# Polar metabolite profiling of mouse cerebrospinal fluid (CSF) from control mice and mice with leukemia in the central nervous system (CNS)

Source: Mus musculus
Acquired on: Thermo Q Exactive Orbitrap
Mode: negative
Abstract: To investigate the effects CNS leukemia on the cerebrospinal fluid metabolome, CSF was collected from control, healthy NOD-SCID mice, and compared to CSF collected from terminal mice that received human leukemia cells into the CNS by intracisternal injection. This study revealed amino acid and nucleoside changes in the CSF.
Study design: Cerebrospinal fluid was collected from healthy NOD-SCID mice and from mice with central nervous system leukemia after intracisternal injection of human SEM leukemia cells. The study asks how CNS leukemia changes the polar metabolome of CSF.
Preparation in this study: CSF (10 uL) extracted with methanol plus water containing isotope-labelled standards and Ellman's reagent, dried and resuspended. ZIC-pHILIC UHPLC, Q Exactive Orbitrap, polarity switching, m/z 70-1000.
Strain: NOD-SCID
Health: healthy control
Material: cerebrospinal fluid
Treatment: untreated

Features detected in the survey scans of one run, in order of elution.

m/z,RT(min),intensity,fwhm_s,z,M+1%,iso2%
139.051,9.86,5.8e5,53,-,-,-
305.071,9.86,5.5e5,14,-,-,-
333.047,9.89,4.6e6,16,-,-,-
123.056,9.89,4.0e6,99,-,-,-
134.046,9.89,2.9e6,18,-,-,-
249.062,9.89,2.8e6,14,-,-,-
229.036,9.89,2.6e6,14,-,-,-
152.060,9.89,2.6e6,14,-,-,-
135.026,9.89,1.2e6,8,-,-,-
381.105,9.89,9.2e5,27,-,-,-
251.041,9.89,8.7e5,22,-,-,-
295.885,9.89,8.6e5,51,-,-,-
135.025,9.89,8.3e5,29,-,-,-
192.052,9.89,5.2e5,13,-,-,-
201.052,9.89,4.9e5,11,-,-,-
431.047,9.89,4.6e5,13,-,-,-
301.057,9.91,1.6e6,18,1,18,-
316.068,9.91,1.0e6,16,-,-,-
306.986,9.91,5.4e6,10,1,10,-
396.961,9.91,4.1e6,8,-,-,-
239.115,9.91,3.5e6,13,-,-,-
137.036,9.91,5.8e5,8,-,-,-
153.991,9.91,5.6e5,19,-,-,-
201.041,9.94,3.6e6,18,-,-,-
278.060,9.94,1.8e6,35,-,-,-
378.037,9.94,9.4e5,11,-,-,-
197.978,9.94,9.3e5,13,-,-,-
261.025,9.94,7.5e5,18,-,-,-
198.018,9.94,5.2e5,10,-,-,-
448.063,9.94,5.1e5,8,-,-,-
541.997,9.94,4.5e5,13,-,-,-
193.035,9.97,5.5e6,13,-,-,-
362.042,9.97,1.7e6,33,-,-,-
144.030,9.97,1.5e6,107,-,-,-
272.041,9.97,1.1e6,22,-,-,-
166.054,9.97,6.2e5,72,-,-,-
240.118,9.97,5.6e5,10,-,-,-
194.046,9.97,5.3e5,30,-,-,-
156.001,9.97,5.1e5,11,-,-,-
230.031,9.97,4.8e5,13,-,-,-
447.060,9.99,3.1e6,11,-,-,-
493.065,9.99,1.4e6,16,-,-,-
321.083,9.99,1.3e6,33,-,-,-
477.070,9.99,3.0e6,11,1,20,-
257.982,9.99,1.6e6,8,-,-,-
377.018,9.99,1.5e6,12,-,-,-
362.054,9.99,1.0e6,11,-,-,-
446.063,9.99,9.8e5,11,-,-,-
202.036,9.99,9.7e5,24,-,-,-
361.023,9.99,8.3e5,56,-,-,-
374.054,9.99,8.0e5,14,-,-,-
294.994,9.99,7.8e5,12,-,-,-
319.079,9.99,7.1e5,25,-,-,-
246.062,9.99,6.6e5,28,-,-,-
345.047,9.99,6.6e5,57,-,-,-
308.981,9.99,5.4e5,10,-,-,-
337.049,9.99,4.6e5,11,-,-,-
90.028,9.99,4.6e5,10,-,-,-
232.046,10.01,8.4e5,25,-,-,-
425.004,10.02,3.5e6,10,1,15,9
118.999,10.02,2.2e6,16,-,-,-
213.002,10.02,1.0e6,14,-,-,-
398.054,10.02,1.0e6,14,-,-,-
217.016,10.02,8.7e5,13,-,-,-
188.057,10.02,8.5e5,14,-,-,-
502.981,10.02,8.5e5,10,1,36,-
77.013,10.02,6.6e5,11,-,-,-
599.021,10.02,5.9e5,8,-,-,-
650.041,10.02,5.8e5,29,-,-,-
476.073,10.02,5.8e5,15,-,-,-
247.094,10.02,5.3e5,18,-,-,-
396.970,10.02,5.1e5,6,-,-,-
168.030,10.02,5.0e5,22,-,-,-
461.075,10.02,4.8e5,14,-,-,-
405.017,10.02,4.8e5,10,-,-,-
405.029,10.04,1.8e6,12,1,25,-
262.065,10.04,5.7e5,16,-,-,-
503.055,10.05,2.7e6,11,-,-,-
364.070,10.05,1.9e6,14,1,29,-
137.041,10.05,1.7e6,13,-,-,-
257.982,10.05,1.3e6,3,-,-,-
465.089,10.05,8.8e5,19,-,-,-
367.089,10.05,7.7e5,38,1,6,-
132.030,10.05,5.9e5,24,-,-,-
406.993,10.05,5.1e5,10,-,-,-
193.062,10.05,4.9e5,27,-,-,-
506.059,10.07,5.5e6,13,-,-,-
279.940,10.07,2.6e6,18,-,-,-
307.031,10.07,1.0e6,14,-,-,-
197.996,10.07,7.7e5,16,-,-,-
504.058,10.07,6.7e5,12,-,-,-
508.054,10.07,5.7e5,12,-,-,-
304.061,10.07,5.0e5,12,-,-,-
469.084,10.07,4.7e5,18,-,-,-
279.948,10.09,4.5e5,14,-,-,-
251.052,10.10,3.0e6,18,1,9,-
212.020,10.10,1.8e6,13,-,-,-
198.041,10.10,1.5e6,21,-,-,-
181.014,10.10,1.1e6,22,-,-,-
507.062,10.10,1.1e6,13,-,-,-
453.089,10.10,7.5e5,18,-,-,-
137.025,10.10,6.7e5,37,-,-,-
171.007,10.13,5.2e6,13,-,-,-
261.062,10.13,4.2e6,22,-,-,-
297.026,10.13,2.9e6,13,-,-,-
221.030,10.13,2.1e6,15,-,-,-
403.052,10.13,1.3e6,14,-,-,-
361.042,10.13,1.1e6,19,-,-,-
174.077,10.13,1.1e6,73,-,-,-
320.035,10.13,9.4e5,13,-,-,-
201.004,10.13,6.3e5,13,-,-,-
228.052,10.13,6.1e5,19,-,-,-
264.073,10.13,5.5e5,22,-,-,-
125.036,10.13,5.5e5,49,-,-,-
225.041,10.13,5.2e5,22,-,-,-
417.068,10.13,5.2e5,33,-,-,-
166.015,10.13,5.0e5,49,-,-,-
192.051,10.13,4.7e5,13,-,-,-
185.046,10.13,4.6e5,16,-,-,-
186.039,10.13,4.5e5,10,-,-,-
291.084,10.14,2.1e6,13,1,12,-
439.110,10.14,1.9e6,30,-,-,-
359.063,10.14,1.0e6,21,-,-,-
458.041,10.14,6.6e5,25,1,12,-
155.001,10.15,4.3e6,86,1,9,-
126.020,10.15,2.7e6,83,-,-,-
213.982,10.15,2.2e6,97,-,-,-
275.060,10.15,1.3e6,16,1,19,-
387.058,10.15,1.2e6,43,-,-,-
415.053,10.15,7.5e5,22,-,-,-
100.988,10.15,6.4e5,11,-,-,-
153.991,10.15,6.3e5,16,-,-,-
332.063,10.17,8.4e5,27,-,-,-
189.052,10.18,1.4e6,37,-,-,-
197.978,10.18,9.2e5,30,-,-,-
197.996,10.18,6.8e5,13,-,-,-
226.036,10.18,6.2e5,14,-,-,-
353.073,10.18,6.1e5,38,-,-,-
205.036,10.18,6.0e5,14,-,-,-
207.051,10.18,5.3e5,33,-,-,-
154.051,10.18,5.3e5,24,-,-,-
314.052,10.18,5.0e5,38,-,-,-
321.066,10.18,4.8e5,11,-,-,-
395.084,10.18,4.6e5,25,-,-,-
298.029,10.18,4.5e5,13,-,-,-
336.047,10.21,3.6e6,70,-,-,-
320.063,10.21,2.6e6,51,-,-,-
223.046,10.21,2.4e6,11,-,-,-
289.057,10.21,1.9e6,13,1,3,-
262.057,10.21,1.4e6,11,-,-,-
357.047,10.21,1.1e6,22,-,-,-
419.083,10.21,8.1e5,17,-,-,-
215.020,10.21,7.4e5,24,-,-,-
90.028,10.21,7.1e5,11,-,-,-
184.025,10.21,7.0e5,53,-,-,-
268.030,10.21,4.7e5,9,-,-,-
176.057,10.21,4.7e5,16,-,-,-
210.029,10.23,2.8e6,13,-,-,-
382.080,10.23,1.1e6,13,-,-,-
191.011,10.23,7.9e5,24,-,-,-
337.041,10.25,1.9e6,19,-,-,-
127.999,10.26,3.2e6,70,-,-,-
274.105,10.26,2.7e6,12,-,-,-
355.052,10.26,1.1e6,14,-,-,-
371.048,10.26,1.1e6,16,-,-,-
78.959,10.26,4.9e5,10,-,-,-
228.015,10.26,4.5e5,15,-,-,-
222.062,10.29,7.9e5,11,-,-,-
129.014,10.29,7.6e5,10,-,-,-
289.020,10.29,6.3e5,12,-,-,-
157.014,10.31,1.2e6,84,-,-,-
76.970,10.31,7.7e5,45,-,-,-
299.041,10.31,5.1e5,21,-,-,-
289.001,10.31,4.9e5,8,-,-,-
436.054,10.31,4.7e5,15,-,-,-
381.049,10.34,4.3e6,15,-,-,-
231.015,10.34,1.5e6,11,-,-,-
129.014,10.34,1.3e6,5,-,-,-
380.052,10.34,1.2e6,15,-,-,-
147.036,10.34,1.2e6,8,-,-,-
393.038,10.34,1.2e6,13,-,-,-
423.040,10.34,9.6e5,8,-,-,-
130.015,10.34,7.0e5,60,-,-,-
458.903,10.34,6.4e5,22,-,-,-
343.029,10.34,5.8e5,14,-,-,-
290.052,10.34,5.8e5,21,-,-,-
412.051,10.34,5.7e5,8,-,-,-
363.069,10.34,5.6e5,11,-,-,-
361.018,10.36,1.2e6,9,-,-,-
441.051,10.36,9.4e5,13,-,-,-
425.004,10.36,2.5e6,13,1,16,-
443.014,10.36,2.1e6,14,1,13,-
191.028,10.36,1.6e6,17,-,-,-
217.016,10.36,1.5e6,14,-,-,-
502.981,10.36,1.3e6,6,-,-,-
397.044,10.36,1.2e6,14,-,-,-
353.054,10.36,1.1e6,13,-,-,-
520.991,10.36,8.4e5,11,-,-,-
511.075,10.36,7.9e5,11,-,-,-
336.066,10.36,7.5e5,11,-,-,-
